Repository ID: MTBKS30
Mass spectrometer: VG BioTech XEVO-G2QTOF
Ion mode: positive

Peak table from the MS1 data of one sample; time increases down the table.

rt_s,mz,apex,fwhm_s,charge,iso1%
24,187.963,1.3e2,2,-,-
25,140.995,1.7e2,3,-,-
25,117.937,1.8e2,2,-,-
26,142.961,3.0e2,3,-,-
26,139.962,2.1e2,10,-,-
27,159.965,2.6e2,6,-,-
28,182.963,1.8e2,2,-,-
28,112.954,1.4e2,2,-,-
28,130.008,2.6e2,8,-,-
28,96.960,1.8e2,4,-,-
30,107.950,1.6e2,5,-,-
30,154.964,1.3e2,4,-,-
30,126.950,1.3e2,3,-,-
31,139.987,1.8e2,2,-,-
31,182.985,4.1e2,14,-,-
31,156.967,2.0e2,4,-,-
31,118.943,3.2e2,7,-,-
31,184.983,2.6e2,5,-,-
32,139.965,1.3e2,4,-,-
33,146.937,1.3e2,7,-,-
33,128.952,3.9e2,3,-,-
33,118.940,1.9e2,3,-,-
34,143.959,2.8e2,13,-,-
34,97.967,1.8e2,2,-,-
34,145.953,1.5e2,3,-,-
34,154.963,1.5e2,2,-,-
35,102.014,1.4e2,3,-,-
35,184.988,1.9e2,8,-,-
36,163.943,2.6e2,4,-,-
36,223.059,1.3e2,2,-,-
36,163.939,3.3e2,9,-,-
36,171.993,1.8e2,5,-,-
36,147.931,1.4e2,2,-,-
36,139.963,2.1e2,6,-,-
36,118.946,1.6e2,4,-,-
37,117.935,2.4e2,6,-,-
37,159.968,2.6e2,8,-,-
38,135.945,5.1e2,6,-,-
38,130.006,2.7e2,4,-,-
39,186.954,4.9e2,3,-,-
